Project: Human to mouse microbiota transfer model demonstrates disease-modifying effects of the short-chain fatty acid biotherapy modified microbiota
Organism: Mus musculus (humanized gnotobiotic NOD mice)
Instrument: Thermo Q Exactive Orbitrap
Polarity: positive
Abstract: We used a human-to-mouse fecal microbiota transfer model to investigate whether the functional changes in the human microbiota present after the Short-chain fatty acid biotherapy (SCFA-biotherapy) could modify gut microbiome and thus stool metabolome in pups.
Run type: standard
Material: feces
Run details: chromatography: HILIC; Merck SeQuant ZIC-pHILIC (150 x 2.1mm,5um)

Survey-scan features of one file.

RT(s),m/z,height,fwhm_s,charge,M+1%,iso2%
810,102.0340,9.6e4,7,-,-,-
810,766.8066,1.4e5,12,-,-,-
811,340.1915,2.1e5,6,-,-,-
811,732.7988,1.3e5,25,-,-,-
811,332.8695,1.2e5,79,-,-,-
811,172.1701,1.2e5,54,-,-,-
811,169.0823,1.1e5,7,-,-,-
811,117.1389,1.0e5,21,-,-,-
811,227.1393,9.9e4,13,-,-,-
811,493.8127,9.9e4,43,-,-,-
811,357.2829,9.0e4,9,-,-,-
812,253.1703,5.6e5,76,-,-,-
812,212.0789,3.2e5,12,-,-,-
812,212.1744,1.3e5,29,-,-,-
812,452.3567,1.0e5,32,-,-,-
812,183.1023,9.3e4,39,-,-,-
812,181.0978,9.0e4,21,-,-,-
813,679.5723,1.1e5,53,-,-,-
813,268.1911,1.0e5,23,-,-,-
813,690.8064,9.0e4,13,-,-,-
814,185.0451,3.0e5,14,-,-,-
814,418.8492,1.9e5,46,-,-,-
814,365.2070,1.5e5,33,-,-,-
814,313.1761,1.3e5,58,-,-,-
814,143.0819,1.1e5,35,-,-,-
814,356.8564,1.0e5,58,-,-,-
814,373.2586,9.3e4,18,-,-,-
815,221.0662,6.5e5,13,-,-,-
815,88.0757,2.5e5,29,-,-,-
815,900.7635,1.5e5,30,-,-,-
815,186.9446,1.1e5,31,-,-,-
815,808.7965,1.1e5,9,-,-,-
815,212.0179,9.1e4,8,-,-,-
816,258.0953,2.4e5,15,-,-,-
816,175.0606,1.2e5,10,-,-,-
816,169.1226,1.2e5,20,-,-,-
817,212.1123,4.9e5,21,-,-,-
817,157.0499,2.7e5,19,-,-,-
817,153.0185,1.8e5,13,-,-,-
817,348.0709,1.6e5,20,-,-,-
817,252.1586,1.0e5,30,-,-,-
817,592.8288,9.5e4,8,-,-,-
817,500.8607,9.3e4,40,-,-,-
818,243.0479,5.3e5,14,-,-,-
818,203.0549,4.2e5,17,-,-,-
818,233.0430,2.0e5,16,-,-,-
819,212.1295,3.9e5,10,-,-,-
819,212.0560,2.1e5,7,-,-,-
819,198.1858,9.3e4,57,-,-,-
820,360.1815,1.1e5,75,-,-,-
821,261.1216,1.0e5,17,-,-,-
822,212.0613,3.9e5,4,-,-,-
822,252.1446,3.0e5,15,-,-,-
822,222.9569,1.1e5,13,-,-,-
822,169.0735,1.1e5,27,-,-,-
823,157.1702,4.5e5,73,-,-,-
823,212.1349,1.4e5,11,-,-,-
824,117.0184,2.1e5,11,-,-,-
825,212.0789,3.5e5,7,-,-,-
825,160.9825,2.1e5,14,-,-,-
825,182.9646,1.8e5,8,-,-,-
825,229.0322,1.4e5,14,-,-,-
825,379.2378,1.3e5,19,-,-,-
825,173.1288,9.5e4,44,-,-,-
825,128.9443,9.1e4,7,-,-,-
825,207.0505,1.7e5,13,-,-,-
825,735.8050,9.5e4,7,-,-,-
826,682.8221,1.1e5,21,-,-,-
826,288.9289,9.3e4,16,-,-,-
827,224.0772,2.2e5,15,-,-,-
827,171.0292,9.2e4,14,-,-,-
828,161.0917,1.9e5,27,-,-,-
828,453.4100,1.5e5,31,-,-,-
828,148.0719,1.5e5,14,-,-,-
828,227.1991,1.3e5,9,-,-,-
828,340.2039,1.3e5,8,-,-,-
828,189.1238,1.0e5,34,-,-,-
828,285.7427,9.5e4,12,-,-,-
828,166.1079,9.2e4,33,-,-,-
829,606.8253,1.1e5,14,-,-,-
829,690.8054,1.1e5,26,-,-,-
831,241.1301,3.3e5,14,-,-,-
831,122.5473,1.1e5,21,-,-,-
832,302.5651,1.7e5,6,-,-,-
832,292.9088,1.1e5,28,-,-,-
832,508.8469,1.0e5,22,-,-,-
833,277.7312,1.4e5,27,-,-,-
834,100.1121,2.1e5,21,-,-,-
834,354.8769,1.1e5,9,-,-,-
834,197.1291,9.9e4,21,-,-,-
835,130.1342,1.3e5,28,-,-,-
836,308.8864,5.2e5,342,-,-,-
836,405.1995,1.8e5,36,-,-,-
836,212.0567,1.3e5,12,-,-,-
836,816.7797,1.3e5,36,-,-,-
837,132.0658,1.0e5,86,-,-,-
838,334.8646,3.3e5,61,-,-,-
838,452.3571,1.2e5,66,-,-,-
838,652.7595,1.1e5,49,-,-,-
838,502.8326,9.6e4,55,-,-,-
839,243.0478,3.7e5,15,-,-,-
839,175.0607,1.7e5,11,-,-,-
839,413.7910,1.2e5,28,-,-,-
840,546.7952,2.5e5,53,-,-,-
840,89.1074,2.1e5,58,-,-,-
840,317.1729,1.2e5,134,-,-,-
840,130.9580,9.8e4,52,-,-,-
840,580.7682,9.7e4,7,-,-,-
840,227.1390,8.9e4,9,-,-,-
841,440.8297,3.0e5,162,-,-,-
841,157.0498,2.8e5,13,-,-,-
842,212.0678,1.8e5,14,-,-,-
842,227.1992,1.2e5,24,-,-,-
842,238.1440,1.1e5,22,-,-,-
843,169.1125,1.3e5,35,-,-,-
843,453.4100,1.3e5,25,-,-,-
843,212.1756,1.1e5,21,-,-,-
843,88.0755,2.2e5,7,-,-,-
843,414.8507,2.0e5,108,-,-,-
843,648.8162,1.7e5,26,-,-,-
843,242.2229,1.2e5,64,-,-,-
843,454.8466,9.8e4,14,-,-,-
844,258.1105,5.4e5,14,1,12,-
844,710.8165,9.8e4,21,-,-,-
844,147.1131,9.8e4,21,-,-,-
844,286.8599,9.7e4,10,-,-,-
844,398.3247,9.6e4,16,-,-,-
845,129.1024,1.6e5,24,-,-,-
845,152.0644,9.3e4,62,-,-,-
846,100.1121,2.3e5,37,-,-,-
846,129.0660,1.4e5,75,-,-,-
846,212.0150,9.5e4,7,-,-,-
847,174.1605,5.0e5,22,-,-,-
847,374.8580,4.9e5,214,-,-,-
847,340.2038,1.5e5,15,-,-,-
847,453.2783,1.2e5,9,-,-,-
847,190.1442,1.1e5,25,-,-,-
847,166.1078,9.8e4,37,-,-,-
847,754.7776,9.4e4,10,-,-,-
848,161.0918,1.5e5,19,-,-,-
848,608.7942,1.3e5,18,-,-,-
848,285.7430,1.3e5,13,-,-,-
850,524.8123,1.2e5,27,-,-,-
852,542.8536,1.2e5,102,-,-,-
853,206.0723,2.0e5,12,-,-,-
854,212.1229,2.0e5,31,-,-,-
854,480.8522,1.3e5,153,-,-,-
854,169.0728,1.1e5,7,-,-,-
855,308.5686,9.6e4,11,-,-,-
856,340.2942,2.2e5,17,-,-,-
856,88.0756,1.9e5,14,-,-,-
856,86.0965,9.0e4,14,-,-,-
857,244.2021,3.1e5,81,-,-,-
857,214.0479,1.6e5,18,-,-,-
857,174.0874,1.2e5,17,-,-,-
857,816.7817,9.4e4,6,-,-,-
857,240.1321,9.1e4,12,-,-,-
858,221.0425,2.3e5,13,-,-,-
858,356.8560,9.2e4,5,-,-,-
859,183.0868,2.9e5,15,-,-,-
859,212.0678,1.4e5,11,-,-,-
859,165.0761,9.6e4,19,-,-,-
859,199.0073,9.6e4,19,-,-,-
860,472.3784,1.1e5,65,-,-,-
860,129.0548,9.7e4,24,-,-,-
860,262.1442,9.5e4,16,-,-,-
861,209.0925,1.5e5,14,-,-,-
861,223.0756,1.2e5,35,-,-,-
861,224.0561,1.0e5,4,-,-,-
862,212.0568,2.3e5,13,-,-,-
862,177.0251,2.1e5,17,-,-,-
862,340.2036,1.1e5,9,-,-,-
862,169.1217,1.0e5,13,-,-,-
863,230.0217,2.0e5,16,-,-,-
863,234.1855,1.7e5,25,-,-,-
863,340.3275,1.6e5,21,-,-,-
864,212.1123,3.0e5,6,-,-,-
864,224.0158,2.3e5,13,-,-,-
864,243.0606,1.0e5,14,-,-,-
865,218.0079,4.6e5,16,-,-,-
865,196.0818,1.0e5,32,-,-,-
865,246.1338,9.4e4,139,-,-,-
865,181.0484,9.0e4,10,-,-,-
866,245.9979,1.8e5,14,-,-,-
866,228.1232,1.0e5,53,-,-,-
867,462.3502,1.6e5,9,-,-,-
867,238.1806,1.1e5,25,-,-,-
868,169.1125,1.2e5,12,-,-,-
868,157.0975,9.5e4,26,-,-,-
869,340.2261,2.9e5,25,-,-,-
869,212.0789,2.7e5,9,-,-,-
869,169.0476,2.1e5,26,-,-,-
869,161.0915,1.1e5,17,-,-,-
869,102.0339,9.6e4,26,-,-,-
870,164.0674,9.2e4,65,-,-,-
871,340.3155,1.8e5,43,-,-,-
871,186.9125,1.3e5,136,-,-,-
871,224.0772,1.1e5,14,-,-,-
872,220.8879,1.3e5,17,-,-,-
872,228.9015,1.2e5,18,-,-,-
